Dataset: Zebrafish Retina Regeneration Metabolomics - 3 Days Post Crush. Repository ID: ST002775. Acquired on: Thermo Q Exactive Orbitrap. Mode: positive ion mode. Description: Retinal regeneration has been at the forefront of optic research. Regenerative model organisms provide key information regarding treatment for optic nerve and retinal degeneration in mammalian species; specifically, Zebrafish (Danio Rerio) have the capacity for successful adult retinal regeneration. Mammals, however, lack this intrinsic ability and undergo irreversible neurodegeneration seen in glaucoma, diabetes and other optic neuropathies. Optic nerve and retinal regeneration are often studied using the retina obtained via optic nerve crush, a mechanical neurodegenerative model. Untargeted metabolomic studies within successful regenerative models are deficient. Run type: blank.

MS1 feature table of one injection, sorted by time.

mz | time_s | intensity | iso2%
474.833 | 558 | 6.1e4 | -
88.024 | 558 | 5.5e4 | -
480.850 | 558 | 5.0e4 | -
352.887 | 558 | 4.9e4 | -
480.799 | 558 | 4.5e4 | -
368.852 | 558 | 4.4e4 | -
524.815 | 558 | 4.2e4 | -
111.039 | 558 | 4.1e4 | -
286.898 | 558 | 3.9e4 | -
385.902 | 559 | 5.6e4 | -
102.034 | 559 | 5.1e4 | -
372.823 | 559 | 4.6e4 | -
584.808 | 559 | 4.4e4 | -
436.839 | 559 | 3.5e4 | -
126.983 | 559 | 3.4e4 | -
329.897 | 559 | 3.1e4 | -
250.201 | 559 | 2.5e4 | -
88.953 | 560 | 5.7e4 | -
218.910 | 560 | 4.9e4 | -
360.023 | 560 | 4.4e4 | -
75.100 | 560 | 3.0e4 | -
142.918 | 560 | 2.5e4 | -
230.890 | 561 | 5.6e4 | -
302.910 | 561 | 4.4e4 | -
288.253 | 561 | 2.7e4 | -
424.794 | 562 | 3.3e4 | -
233.931 | 562 | 2.6e4 | -
102.055 | 562 | 2.5e4 | -
460.817 | 563 | 4.2e4 | -
215.921 | 563 | 4.1e4 | -
546.797 | 563 | 3.5e4 | -
236.921 | 563 | 3.2e4 | -
131.070 | 563 | 2.9e4 | -
412.868 | 564 | 5.1e4 | -
350.841 | 564 | 4.2e4 | -
108.045 | 564 | 3.0e4 | -
205.159 | 564 | 2.8e4 | -
169.159 | 566 | 2.4e4 | -
272.875 | 567 | 2.7e4 | -
229.945 | 568 | 3.2e4 | -
152.016 | 568 | 2.8e4 | -
172.133 | 568 | 2.4e4 | -
173.117 | 569 | 4.1e4 | -
393.291 | 569 | 3.1e4 | -
114.055 | 569 | 2.9e4 | -
228.196 | 569 | 2.8e4 | -
165.127 | 569 | 2.5e4 | -
522.838 | 570 | 4.4e4 | -
193.107 | 570 | 2.9e4 | -
215.164 | 571 | 4.6e4 | -
199.101 | 571 | 3.3e4 | -
324.915 | 571 | 3.1e4 | -
299.895 | 571 | 2.9e4 | -
264.253 | 571 | 2.8e4 | -
445.119 | 571 | 2.7e4 | -
290.886 | 571 | 2.3e4 | -
253.216 | 572 | 2.8e4 | -
97.040 | 573 | 3.4e4 | -
360.362 | 573 | 2.5e4 | -
179.143 | 573 | 2.5e4 | -
157.170 | 574 | 2.8e4 | -
81.045 | 574 | 2.2e4 | -
113.071 | 575 | 4.8e4 | -
240.092 | 575 | 2.7e4 | -
109.065 | 575 | 2.6e4 | -
217.159 | 575 | 2.4e4 | -
114.111 | 575 | 2.3e4 | -
199.133 | 576 | 2.8e4 | -
250.201 | 576 | 2.5e4 | -
201.123 | 576 | 2.2e4 | -
142.976 | 577 | 4.3e4 | -
143.070 | 577 | 3.3e4 | -
108.045 | 577 | 2.9e4 | -
217.112 | 577 | 2.8e4 | -
271.226 | 577 | 2.6e4 | -
213.148 | 577 | 2.5e4 | -
248.900 | 579 | 6.1e4 | -
187.133 | 579 | 3.4e4 | -
550.217 | 579 | 3.2e4 | -
151.131 | 579 | 2.9e4 | -
109.076 | 579 | 2.4e4 | -
400.016 | 580 | 3.7e4 | -
288.253 | 580 | 2.3e4 | -
430.811 | 580 | 2.3e4 | -
118.123 | 580 | 2.1e4 | -
360.362 | 581 | 2.8e4 | -
227.126 | 581 | 2.2e4 | -
235.205 | 582 | 2.9e4 | -
382.005 | 582 | 2.9e4 | -
122.060 | 582 | 2.7e4 | -
289.926 | 582 | 2.4e4 | -
115.089 | 584 | 3.0e4 | -
108.074 | 584 | 2.7e4 | -
285.298 | 584 | 2.6e4 | -
378.840 | 585 | 4.6e4 | -
157.170 | 585 | 2.7e4 | -
345.062 | 585 | 2.4e4 | -
132.077 | 586 | 6.0e4 | -
125.032 | 586 | 2.1e4 | -
204.123 | 587 | 2.6e4 | -
